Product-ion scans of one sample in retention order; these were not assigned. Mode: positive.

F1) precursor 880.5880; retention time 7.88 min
strong (>30%): 341.3028 526.3113
medium (5-30%): 88.0443 106.0559 155.0131 260.0533 267.2640 342.3060 354.2993 421.2732 422.2794 508.3054 527.3204 529.2552
weak (<5%): 140.0137 173.0236 235.1292 313.2744 355.3063 461.2590

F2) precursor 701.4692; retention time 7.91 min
strong (>30%): 184.0749 347.1954 348.2854 377.2636
medium (5-30%): 344.2628 348.1956
weak (<5%): 109.1080 279.2635 335.2145 339.2862 349.2034 351.2509 378.2689 402.2796 466.2793 505.2325

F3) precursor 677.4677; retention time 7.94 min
strong (>30%): 323.1945
medium (5-30%): 321.2404 324.1999 377.2643
weak (<5%): 324.1545 325.2080 366.1441

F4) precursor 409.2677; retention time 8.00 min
strong (>30%): 113.0051 169.0277
medium (5-30%): 98.9881 104.0568 114.0045 133.0350 150.0636 154.0005 208.0480 303.0830 364.2813
weak (<5%): 107.0870 255.0637

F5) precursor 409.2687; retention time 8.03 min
strong (>30%): 113.0039 169.0292
medium (5-30%): 95.0912 104.0782 111.0863 131.0143 133.0344 133.1031 150.0596 163.1515 247.1749
weak (<5%): 97.0732 102.0580 104.0555 105.0733 125.0182 134.1076 135.0777 167.0046 249.1409 324.1653 364.2849

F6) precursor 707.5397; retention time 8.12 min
strong (>30%): 377.2627
medium (5-30%): 184.0735 378.2657
weak (<5%): 353.2636

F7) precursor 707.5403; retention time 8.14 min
strong (>30%): 184.0730 377.2640
medium (5-30%): 353.2650 378.2670
weak (<5%): 376.2808 379.2691

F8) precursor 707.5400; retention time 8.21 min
strong (>30%): 377.2638
medium (5-30%): 184.0742 353.2628 373.2103 374.2122 378.2667 379.2740
weak (<5%): 354.2633

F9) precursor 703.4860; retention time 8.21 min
strong (>30%): 184.0740 373.2094 377.2632
medium (5-30%): 353.2639 374.2137 375.2112
weak (<5%): 185.0732

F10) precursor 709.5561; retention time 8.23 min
strong (>30%): 353.2642 379.2797
medium (5-30%): 354.2672 377.2639 378.2679 380.2836
weak (<5%): 355.2693

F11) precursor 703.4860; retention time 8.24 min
strong (>30%): 184.0748 373.2105 377.2645
medium (5-30%): 239.2349 353.2617 374.2117 379.2826
weak (<5%): 95.0900 109.1012 185.0813 296.1494 313.2692 339.2853 349.2194

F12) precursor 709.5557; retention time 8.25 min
strong (>30%): 353.2639 379.2794
medium (5-30%): 354.2671 380.2829
weak (<5%): 377.2643

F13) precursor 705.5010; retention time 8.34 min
strong (>30%): 184.0759 349.2084 353.2637 379.2806
medium (5-30%): 350.2150
weak (<5%): 349.1691 377.2673

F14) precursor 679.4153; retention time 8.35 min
strong (>30%): 325.2106 679.4188
medium (5-30%): 321.1240 321.1746 321.2393 323.1510 326.2141 349.2119 379.2858
weak (<5%): 137.0476 184.0669 235.1293 322.2326 353.2628 366.2434 508.2503 677.4093

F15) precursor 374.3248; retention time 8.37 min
strong (>30%): 93.0739 95.0897 97.1051 107.0882 109.1058 121.1057 135.1194 149.1385 247.2385 265.2483
medium (5-30%): 81.0773 83.0909 91.0584 96.0926 97.0668 111.0833 111.1219 123.1204 139.1091 153.1315 177.1573 339.2853

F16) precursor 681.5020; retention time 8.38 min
strong (>30%): 325.2102
medium (5-30%): 323.1436 326.2130 329.1609 679.4095
weak (<5%): 325.1185 327.2150 379.2776

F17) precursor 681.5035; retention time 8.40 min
strong (>30%): 325.2090
medium (5-30%): 184.0734 323.1440 326.2134 379.2838 679.4263
weak (<5%): 135.1218 321.2477 327.2181 401.2224

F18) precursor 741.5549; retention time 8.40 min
strong (>30%): 379.2825 380.2856 381.2889
medium (5-30%): 382.2889
weak (<5%): 385.2732 413.2177

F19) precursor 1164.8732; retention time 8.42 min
strong (>30%): 453.2360 808.5712 809.5776
medium (5-30%): 413.2205 451.1626 453.0092 756.5696 804.5680 805.5254 806.5765 808.4969 810.5728
weak (<5%): 173.1244 341.3001 452.0639 809.4902

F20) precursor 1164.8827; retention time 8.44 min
strong (>30%): 808.5811 809.5880
medium (5-30%): 453.1722 453.2313 453.2605 756.5567 808.4922 809.4612 810.5839
weak (<5%): 221.1187 451.1539 454.2137 804.4388 805.5762 811.5750

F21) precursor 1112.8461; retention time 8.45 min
strong (>30%): 756.5475 757.5622
medium (5-30%): 697.4705 698.4997 755.5549 756.4525 758.5407 759.5737 808.5823
weak (<5%): 115.0743 146.9839 332.8264 634.2231 705.1025 751.5145 757.4462 809.5833

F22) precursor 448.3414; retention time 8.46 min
strong (>30%): 136.0771
medium (5-30%): 109.1086 119.0509 121.0757 121.1048 123.0429 123.1224 137.0643 147.0415 155.0186 165.0551 166.0607 182.0553 182.0817 379.2792
weak (<5%): 137.0809

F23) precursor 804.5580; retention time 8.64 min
strong (>30%): 146.9859 184.0758
medium (5-30%): 89.0611 103.0794 133.0867 135.0028 138.0999 259.1430 295.1094 357.1915 448.2765 464.1161 497.2502 603.5347 621.4792 625.4405 625.5211 745.4784 746.4771 749.5045 750.5142 804.5461

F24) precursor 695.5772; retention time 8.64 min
strong (>30%): 339.2847 379.2823
medium (5-30%): 123.0518 197.0779 244.9610 301.1300 336.2599 337.1658 338.1706 341.2823 351.2364 380.2460 380.2910
weak (<5%): 157.1219 184.0747 211.0530 233.1467 337.2775 338.2202 340.2898 365.2216 379.8033

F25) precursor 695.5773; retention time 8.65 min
strong (>30%): 339.2850 379.2794 380.2878
medium (5-30%): 135.0094 137.0680 169.0822 181.0893 184.0756 205.1468 220.9698 270.9758 293.1690 311.2827 335.2554 336.2539 337.1592 337.2592 340.2845 341.1612 351.1469 424.1932 547.4055

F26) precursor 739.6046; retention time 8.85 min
strong (>30%): 184.0746 379.2840 381.2955
medium (5-30%): 185.0775 186.0779 380.2853 382.3002
weak (<5%): 454.2408

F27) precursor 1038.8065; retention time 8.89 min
strong (>30%): 756.5475 757.5515
medium (5-30%): 697.5056 756.4429 758.5690
weak (<5%): 101.0995 146.9782 385.1335 574.4698 632.4595 651.2886 686.4390 697.4395 698.4553 754.5437 759.5604 782.5776 783.5046

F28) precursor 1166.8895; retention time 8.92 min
strong (>30%): 808.5788
medium (5-30%): 184.0710 749.5002 757.5446 782.5630 809.5133 809.5867 810.6013
weak (<5%): 453.2433 760.5793 783.5676 812.6230

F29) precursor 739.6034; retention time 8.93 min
strong (>30%): 184.0749 381.2953
medium (5-30%): 185.0754 186.0792 379.2837 382.2971
weak (<5%): 736.4562

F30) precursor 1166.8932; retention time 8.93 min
strong (>30%): 808.5808 809.5909
medium (5-30%): 749.5166 782.6054 786.6014 810.5870 811.5818
weak (<5%): 225.1161 289.1963 455.1803 625.5150 749.9874 750.5137 757.5372 760.6006 783.5738 806.5478 808.8022 811.5245

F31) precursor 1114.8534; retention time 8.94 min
strong (>30%): 756.5521 757.5438
medium (5-30%): 133.0924 319.1053 395.2091 497.2574 697.4492 697.5073 755.5388 758.5467 781.5241 808.5756 809.5786 809.6292 810.6164

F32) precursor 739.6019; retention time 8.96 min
strong (>30%): 184.0754 381.2960
medium (5-30%): 185.0791 382.2991
weak (<5%): 186.0812

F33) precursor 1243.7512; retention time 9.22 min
strong (>30%): 366.1399
medium (5-30%): 86.0988 185.0860 186.0789 204.0929 617.4558 683.5347 756.5645 760.6041 782.5831 786.5458 786.5987 808.5931 833.5826 834.5515 1107.2889

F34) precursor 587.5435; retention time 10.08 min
strong (>30%): 135.0093 587.5498
medium (5-30%): 137.0162 155.9718 169.0850 187.0342 193.0852 193.1256 198.1240 200.9543 203.0695 237.1104 244.9883 258.9575 315.0114 431.3821

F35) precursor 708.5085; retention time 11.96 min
strong (>30%): 495.2601 551.3251 552.3261 607.3851 663.4479
medium (5-30%): 439.2025 496.2647 553.3295 607.3333 608.3936 609.3978 664.4533
weak (<5%): 137.0567 162.1080 183.0624 188.0394 197.0815 270.9858 277.1523 383.1332 497.2712

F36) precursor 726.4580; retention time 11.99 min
strong (>30%): 685.4314 686.4351
medium (5-30%): 687.4382

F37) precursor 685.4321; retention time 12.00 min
strong (>30%): 685.4307

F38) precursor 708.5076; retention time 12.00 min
strong (>30%): 495.2615 551.3232 552.3273 607.3859 608.3915 663.4479
medium (5-30%): 439.2012 496.2654 553.3339 609.3996 664.4530 665.4645
weak (<5%): 497.2596

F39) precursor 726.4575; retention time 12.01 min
strong (>30%): 685.4324 686.4357
medium (5-30%): 687.4399

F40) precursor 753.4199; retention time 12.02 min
strong (>30%): 685.4341 686.4449
medium (5-30%): 90.9825 109.1019 123.0465 135.0014 146.9801 163.0783 215.0829 217.9549 226.9507 451.1683 461.2577 495.2725 551.3224 604.5281 607.3770 663.4504 687.4435 697.4449 709.3737 712.3660

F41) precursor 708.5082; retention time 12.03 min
strong (>30%): 495.2620 551.3265 552.3305 607.3885 608.3920 663.4517
medium (5-30%): 439.1986 496.2619 664.4521 665.4560
weak (<5%): 497.2570 553.3351 609.3931

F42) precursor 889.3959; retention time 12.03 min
strong (>30%): 226.9517
medium (5-30%): 90.9815 158.9648 203.0219 213.9568 223.1355 225.1043 227.9534 229.0687 229.1365 239.0702 321.2316 516.0021 585.3294 685.4186 686.4323 822.4972
weak (<5%): 158.0242 463.1218 511.3573 885.8139

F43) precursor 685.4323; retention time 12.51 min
strong (>30%): 685.4291
medium (5-30%): 90.9825 137.0633 226.9521 615.4943
weak (<5%): 123.0447 134.9874 181.0834 211.1370 265.0659 309.1318 311.1098 319.1517 328.1143 336.1501 339.0697 352.1262 354.1622 386.3221 497.2457 615.4022 616.4988

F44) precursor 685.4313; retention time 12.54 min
strong (>30%): 685.4344
medium (5-30%): 295.1531 615.5082 616.4892
weak (<5%): 191.0372 193.0916 197.0782 227.0276 238.1141 253.1046 255.0811 265.9705 267.1602 325.1101 346.2060 351.1771 353.1548 409.2155 481.2659 525.2780 616.5406 617.5031

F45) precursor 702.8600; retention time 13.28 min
strong (>30%): 226.9517
medium (5-30%): 158.9634 362.9270
weak (<5%): 227.9509 294.9379 430.9070

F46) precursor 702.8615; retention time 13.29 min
strong (>30%): 226.9523
medium (5-30%): 90.9805 158.9675 294.9400 362.9231 430.9124
weak (<5%): 200.9493 227.9549 228.9531

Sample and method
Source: Mus musculus
Instrument: maXis 4G
Study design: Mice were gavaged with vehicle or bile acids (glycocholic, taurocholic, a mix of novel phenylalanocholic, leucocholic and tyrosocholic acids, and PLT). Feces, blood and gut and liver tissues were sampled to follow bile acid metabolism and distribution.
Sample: material: duodenum; extract: methanol-water (7:3); treatment: taurocholic acid gavage
Title: Bile acids gavage experiment
Keywords: bile acids, mice
